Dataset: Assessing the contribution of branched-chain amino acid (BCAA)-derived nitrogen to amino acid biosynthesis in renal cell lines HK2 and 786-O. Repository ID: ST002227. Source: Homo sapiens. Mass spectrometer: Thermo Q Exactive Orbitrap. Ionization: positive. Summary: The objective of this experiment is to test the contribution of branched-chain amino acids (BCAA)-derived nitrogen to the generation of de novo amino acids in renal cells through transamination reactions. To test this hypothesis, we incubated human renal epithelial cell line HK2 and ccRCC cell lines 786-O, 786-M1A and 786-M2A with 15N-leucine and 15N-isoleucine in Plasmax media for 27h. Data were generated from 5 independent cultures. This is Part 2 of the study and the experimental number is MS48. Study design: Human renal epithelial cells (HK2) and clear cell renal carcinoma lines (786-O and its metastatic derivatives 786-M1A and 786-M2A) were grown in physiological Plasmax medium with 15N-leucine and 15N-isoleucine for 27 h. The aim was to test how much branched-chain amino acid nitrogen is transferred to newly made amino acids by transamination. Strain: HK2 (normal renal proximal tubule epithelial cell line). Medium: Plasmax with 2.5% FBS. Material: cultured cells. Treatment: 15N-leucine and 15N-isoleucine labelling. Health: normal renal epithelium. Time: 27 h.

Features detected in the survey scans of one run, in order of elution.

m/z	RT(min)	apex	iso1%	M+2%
360.149	11.09	1.5e5	-	-
129.138	11.09	1.4e5	-	-
95.060	11.09	1.4e5	-	-
350.325	11.09	1.3e5	-	-
165.113	11.09	1.3e5	-	-
611.182	11.09	1.3e5	-	-
306.253	11.09	1.3e5	-	-
146.026	11.09	1.2e5	-	-
89.059	11.09	1.1e5	-	-
409.171	11.12	1.1e6	17	-
98.984	11.12	8.3e5	-	-
199.990	11.12	1.7e5	-	-
568.183	11.12	1.3e5	-	-
184.115	11.12	1.3e5	-	-
170.096	11.12	1.2e5	-	-
361.073	11.12	1.2e5	-	-
365.104	11.14	5.8e5	-	-
363.186	11.14	2.2e5	-	-
449.131	11.14	1.8e5	-	-
239.148	11.14	1.7e5	-	-
367.128	11.14	1.5e5	-	-
389.109	11.14	8.8e4	-	-
130.159	11.16	6.0e5	-	-
280.091	11.16	3.6e5	-	-
345.104	11.16	3.5e5	-	-
232.039	11.16	2.8e5	-	-
381.149	11.16	2.4e5	-	-
134.081	11.16	1.4e5	-	-
97.039	11.16	1.4e5	-	-
251.184	11.18	3.6e5	-	-
86.096	11.18	2.2e5	-	-
236.112	11.18	1.7e5	-	-
184.138	11.20	8.0e5	-	-
576.191	11.20	6.5e5	-	-
537.164	11.20	2.0e5	-	-
98.984	11.22	1.1e6	-	-
156.041	11.22	1.1e6	-	-
339.107	11.22	4.3e5	-	-
333.187	11.22	1.1e5	-	-
331.010	11.22	1.0e5	-	-
431.153	11.22	9.9e4	-	-
421.110	11.22	9.3e4	-	-
263.053	11.24	1.1e6	-	-
264.054	11.24	4.9e5	-	-
325.609	11.24	4.0e5	-	-
548.169	11.24	3.7e5	-	-
656.249	11.24	3.7e5	-	-
461.137	11.24	3.2e5	-	-
473.137	11.24	3.1e5	-	-
236.080	11.24	2.5e5	-	-
271.103	11.24	2.3e5	-	-
252.137	11.24	1.1e5	-	-
138.066	11.24	9.0e4	-	-
496.120	11.24	8.6e4	-	-
222.028	11.26	1.0e6	-	-
628.228	11.26	4.7e5	-	-
449.086	11.26	3.6e5	-	-
104.107	11.26	3.4e5	-	-
166.026	11.26	2.5e5	-	-
573.095	11.26	2.3e5	-	-
247.081	11.26	2.2e5	-	-
578.225	11.26	1.8e5	-	-
97.991	11.28	6.5e5	-	-
427.104	11.28	5.3e5	21	-
120.102	11.28	4.2e5	-	-
86.096	11.28	3.6e5	-	-
252.047	11.28	3.1e5	-	-
399.131	11.28	3.0e5	-	-
108.080	11.28	2.9e5	-	-
600.207	11.28	2.2e5	-	-
94.065	11.28	2.1e5	-	-
339.620	11.28	1.7e5	-	-
100.122	11.28	8.6e4	-	-
184.088	11.31	7.9e5	-	-
228.036	11.31	6.3e5	-	-
433.115	11.31	2.8e5	-	-
377.149	11.31	2.6e5	-	-
336.139	11.31	2.5e5	-	-
231.097	11.33	8.3e5	-	-
495.118	11.33	7.4e5	-	-
184.104	11.33	6.4e5	-	-
184.042	11.33	6.2e5	-	-
140.010	11.33	4.4e5	-	-
242.125	11.33	2.4e5	-	-
234.917	11.33	1.9e5	-	-
128.143	11.33	1.8e5	-	-
411.102	11.33	9.3e4	-	-
184.101	11.35	1.1e6	-	-
427.152	11.35	4.1e5	-	-
311.598	11.35	3.4e5	-	-
195.122	11.35	3.3e5	-	-
86.095	11.35	2.1e5	-	-
220.177	11.35	1.7e5	-	-
361.088	11.35	1.1e5	-	-
251.054	11.37	3.5e5	-	-
362.008	11.37	1.7e5	-	-
354.284	11.37	1.7e5	-	-
311.198	11.37	1.7e5	-	-
366.023	11.37	1.5e5	-	-
334.000	11.39	2.0e5	-	-
128.953	11.41	7.5e5	-	-
173.021	11.41	2.8e5	-	-
268.028	11.41	2.8e5	-	-
408.366	11.41	1.5e5	-	-
135.101	11.43	4.8e5	-	-
526.429	11.43	2.2e5	-	-
247.165	11.45	1.5e5	-	-
336.309	11.45	1.3e5	-	-
101.109	11.45	1.0e5	-	-
309.202	11.47	3.2e5	-	-
234.088	11.47	2.5e5	-	-
610.229	11.47	2.2e5	-	-
241.030	11.47	1.7e5	-	-
193.133	11.47	1.5e5	-	-
234.114	11.47	1.5e5	-	-
190.992	11.47	1.4e5	-	-
184.091	11.49	4.8e5	-	-
234.064	11.49	2.3e5	-	-
254.993	11.49	1.1e5	-	-
98.984	11.51	1.0e6	-	-
310.234	11.51	3.1e5	-	-
178.058	11.51	2.0e5	-	-
400.243	11.51	1.7e5	-	-
511.095	11.51	1.6e5	-	-
144.992	11.51	1.2e5	-	-
275.257	11.51	1.1e5	-	-
245.060	11.53	4.0e5	-	-
260.052	11.53	3.6e5	-	-
378.070	11.53	2.6e5	-	-
405.198	11.53	2.4e5	-	-
184.007	11.53	2.0e5	-	-
235.074	11.53	1.6e5	-	-
141.050	11.53	1.1e5	-	-
275.102	11.56	1.0e6	-	-
244.078	11.56	6.9e5	-	-
112.050	11.56	5.1e5	-	-
431.071	11.56	5.0e5	-	-
298.096	11.56	3.5e5	-	-
257.148	11.56	1.7e5	-	-
348.989	11.56	1.5e5	-	-
350.986	11.56	1.5e5	-	-
125.090	11.56	1.4e5	-	-
308.063	11.56	1.4e5	-	-
240.169	11.56	1.3e5	-	-
335.156	11.56	1.2e5	-	-
401.138	11.58	1.0e6	17	-
146.165	11.58	8.5e5	-	-
193.094	11.58	4.8e5	-	-
86.096	11.58	2.3e5	-	-
652.050	11.60	2.1e5	-	-
124.058	11.60	1.5e5	-	-
160.180	11.60	1.4e5	-	-
234.038	11.60	1.3e5	-	-
154.058	11.60	1.2e5	-	-
212.030	11.62	4.1e5	-	-
250.092	11.62	3.5e5	-	-
313.175	11.62	1.7e5	-	-
168.065	11.62	1.5e5	-	-
98.984	11.64	1.1e6	-	-
88.075	11.64	6.6e5	-	-
184.139	11.64	6.2e5	-	-
630.068	11.64	6.1e5	36	-
422.034	11.64	5.9e5	-	-
184.091	11.64	5.7e5	-	-
348.069	11.64	4.9e5	-	-
405.008	11.64	4.0e5	-	-
427.104	11.64	2.9e5	-	-
184.144	11.64	2.9e5	-	-
86.096	11.64	2.9e5	-	-
212.061	11.64	2.5e5	-	-
291.016	11.64	2.4e5	-	-
185.070	11.66	1.2e6	-	-
213.039	11.66	9.9e5	-	-
625.113	11.66	9.6e5	30	-
138.054	11.66	5.9e5	-	-
417.089	11.66	5.3e5	-	-
184.041	11.66	5.0e5	-	-
184.106	11.66	4.0e5	-	-
195.016	11.66	4.0e5	-	-
184.037	11.66	2.4e5	-	-
325.153	11.66	2.2e5	-	-
263.049	11.68	8.2e5	-	-
423.129	11.68	7.7e5	-	-
445.059	11.68	6.6e5	-	-
312.001	11.68	3.6e5	-	-
194.032	11.68	3.2e5	-	-
144.065	11.68	2.4e5	-	-
315.141	11.68	2.3e5	-	-
656.093	11.68	2.0e5	-	-
634.111	11.68	1.8e5	-	-
300.200	11.68	1.6e5	-	-
270.095	11.68	1.6e5	-	-
249.998	11.68	9.2e4	-	-
270.147	11.70	6.4e5	-	-
343.163	11.70	5.0e5	-	-
445.111	11.70	2.7e5	-	-
455.074	11.70	2.5e5	-	-
198.185	11.70	1.6e5	-	-
283.164	11.70	1.4e5	-	-
178.107	11.70	1.0e5	-	-
90.055	11.72	9.4e5	-	-
149.057	11.72	9.2e5	-	-
212.084	11.72	6.1e5	-	-
136.048	11.72	5.7e5	-	-
147.076	11.72	5.0e5	-	-
212.086	11.72	4.8e5	-	-
133.073	11.72	4.2e5	-	-
120.065	11.72	3.3e5	-	-
102.055	11.72	3.0e5	-	-
170.057	11.72	2.8e5	-	-
202.180	11.72	2.2e5	-	-
467.041	11.72	2.0e5	-	-
473.136	11.72	2.0e5	-	-
237.195	11.72	1.7e5	-	-
141.138	11.72	1.7e5	-	-
347.166	11.72	1.6e5	-	-
188.127	11.72	1.4e5	-	-
237.995	11.74	4.8e5	-	-
212.062	11.74	2.8e5	-	-
234.064	11.74	2.0e5	-	-
495.118	11.74	2.0e5	-	-
184.003	11.74	2.0e5	-	-
526.429	11.74	1.9e5	-	-
234.039	11.74	1.5e5	-	-
362.008	11.74	1.3e5	-	-
425.043	11.74	1.3e5	-	-
170.128	11.74	1.1e5	-	-
212.178	11.74	1.0e5	-	-
215.093	11.76	2.6e5	-	-
252.048	11.76	2.3e5	-	-
610.229	11.76	1.5e5	-	-
259.977	11.76	1.3e5	-	-
364.120	11.76	1.3e5	-	-
445.163	11.79	7.8e5	19	5
183.110	11.79	3.8e5	-	-
274.091	11.79	2.0e5	-	-
236.080	11.79	1.8e5	-	-
218.061	11.79	1.0e5	-	-
164.929	11.79	1.0e5	-	-
277.988	11.79	1.0e5	-	-
82.052	11.79	9.2e4	-	-
256.006	11.79	8.7e4	-	-
324.058	11.81	5.9e5	-	-
615.152	11.81	4.3e5	-	-
292.101	11.81	2.1e5	-	-
101.107	11.81	2.0e5	-	-
184.139	11.81	1.6e5	-	-
225.134	11.81	1.1e5	-	-
299.969	11.83	2.0e5	-	-
139.049	11.83	1.2e5	-	-
468.388	11.83	1.2e5	-	-
116.107	11.83	1.1e5	-	-
218.149	11.83	1.1e5	-	-
228.036	11.83	1.1e5	-	-
97.039	11.83	1.0e5	-	-
159.149	11.83	8.7e4	-	-
146.165	11.85	1.1e6	-	-
128.953	11.85	9.5e5	-	-
88.075	11.85	7.5e5	-	-
202.921	11.85	2.6e5	-	-
427.153	11.85	1.2e5	-	-
168.945	11.85	1.2e5	-	-
274.909	11.85	1.2e5	-	-
142.086	11.85	1.1e5	-	-
244.078	11.87	3.0e5	-	-
86.096	11.87	2.7e5	-	-
160.180	11.87	1.8e5	-	-
158.173	11.87	1.1e5	-	-
413.264	11.87	1.1e5	-	-
311.237	11.87	8.8e4	-	-
364.340	11.87	8.8e4	-	-
203.052	11.89	4.6e5	-	-
234.917	11.89	2.4e5	-	-
203.222	11.89	1.6e5	-	-
268.892	11.89	1.4e5	-	-
157.080	11.89	1.3e5	-	-
302.146	11.89	1.2e5	-	-
137.983	11.89	1.2e5	-	-
92.070	11.89	9.5e4	-	-
221.138	11.89	9.3e4	-	-
276.106	11.89	9.0e4	-	-
254.172	11.89	8.7e4	-	-
146.165	11.91	1.1e6	8	-
98.984	11.91	9.6e5	-	-
88.075	11.91	6.9e5	-	-
193.094	11.91	3.4e5	-	-
357.054	11.91	3.0e5	-	-
232.039	11.91	2.2e5	-	-
129.065	11.91	1.3e5	-	-
388.252	11.91	1.1e5	-	-
88.050	11.91	9.2e4	-	-
308.885	11.91	8.6e4	-	-
232.139	11.93	4.2e5	-	-
482.403	11.93	2.1e5	-	-
237.169	11.93	1.2e5	-	-
182.084	11.93	1.2e5	-	-
125.037	11.93	1.0e5	-	-
165.113	11.93	1.0e5	-	-
166.064	11.93	9.6e4	-	-
129.077	11.93	9.2e4	-	-
105.104	11.95	2.0e5	-	-
104.111	11.95	1.7e5	-	-
379.036	11.95	1.4e5	-	-
188.211	11.95	9.9e4	-	-
309.202	11.97	4.8e5	18	-
310.234	11.97	2.9e5	-	-
104.096	11.97	2.5e5	-	-
104.118	11.97	2.2e5	-	-
122.081	11.97	2.1e5	-	-
348.989	11.97	1.7e5	-	-
81.044	11.97	1.5e5	-	-
335.156	11.97	1.5e5	-	-
350.986	11.97	1.4e5	-	-
105.113	11.97	1.3e5	-	-
240.966	11.97	1.3e5	-	-
316.187	11.97	1.2e5	-	-
207.971	11.97	1.0e5	-	-
189.073	11.97	9.0e4	-	-
178.992	11.99	2.8e5	-	-
279.685	11.99	2.5e5	38	-
200.974	11.99	2.2e5	-	-
115.094	11.99	2.1e5	-	-
89.071	11.99	1.8e5	-	-
215.023	11.99	1.2e5	-	-
145.097	11.99	1.1e5	-	-
155.046	11.99	8.8e4	-	-
185.990	12.02	2.0e5	-	-
129.138	12.02	1.5e5	-	-
277.094	12.02	1.3e5	-	-
240.170	12.02	1.2e5	-	-
322.153	12.02	1.1e5	-	-
432.067	12.02	1.0e5	-	-
380.335	12.04	1.4e5	-	-
430.070	12.04	1.2e5	-	-
452.393	12.04	1.1e5	-	-
236.148	12.04	1.0e5	-	-
103.086	12.04	1.0e5	-	-
290.145	12.04	9.2e4	-	-
132.114	12.06	4.3e5	-	-
227.102	12.06	1.5e5	-	-
220.003	12.06	1.2e5	-	-
570.455	12.06	1.2e5	-	-
147.080	12.06	1.2e5	-	-
512.414	12.06	1.0e5	-	-
215.124	12.06	8.6e4	-	-
264.120	12.08	3.5e5	-	-
340.027	12.08	3.2e5	-	-
147.076	12.08	2.4e5	-	-
176.102	12.08	1.8e5	-	-
342.201	12.08	1.6e5	-	-
205.081	12.08	1.5e5	-	-
220.169	12.08	1.2e5	-	-
353.112	12.08	9.7e4	-	-
155.117	12.08	9.3e4	-	-
143.081	12.08	9.1e4	-	-
290.185	12.08	8.8e4	-	-
184.066	12.10	3.4e5	-	-
639.122	12.10	2.2e5	-	-
268.102	12.10	9.8e4	-	-
309.087	12.12	7.9e5	-	-
164.008	12.12	3.8e5	-	-
131.046	12.12	1.4e5	-	-
283.966	12.12	1.4e5	-	-
155.106	12.12	1.0e5	-	-
245.055	12.14	2.2e5	-	-
184.096	12.14	1.9e5	-	-
205.034	12.14	1.4e5	-	-
167.106	12.14	9.0e4	-	-
391.283	12.16	4.7e5	-	-
138.054	12.16	1.5e5	-	-
198.112	12.16	1.3e5	-	-
260.185	12.16	9.7e4	-	-
171.076	12.16	9.0e4	-	-
200.200	12.16	8.8e4	-	-
160.042	12.18	1.9e5	-	-
190.049	12.18	1.8e5	-	-
481.883	12.18	1.1e5	-	-
226.106	12.18	9.8e4	-	-
408.367	12.18	9.8e4	-	-
204.086	12.20	3.5e5	-	-
260.127	12.20	1.2e5	-	-
128.106	12.20	1.1e5	-	-
148.096	12.20	1.0e5	-	-
144.065	12.20	1.0e5	-	-
260.010	12.22	3.3e5	-	-
149.063	12.22	1.3e5	-	-
300.982	12.22	1.0e5	-	-
206.101	12.22	9.3e4	-	-
416.859	12.24	3.8e5	-	-
336.893	12.24	3.1e5	-	-
316.960	12.24	2.3e5	-	-
433.885	12.24	1.8e5	-	-
275.257	12.24	1.2e5	-	-
437.132	12.24	8.7e4	-	-
218.983	12.26	6.7e5	-	-
191.065	12.26	3.1e5	-	-
338.075	12.26	2.3e5	-	-
373.910	12.26	1.9e5	-	-
144.975	12.26	1.7e5	-	-
293.097	12.26	1.5e5	-	-
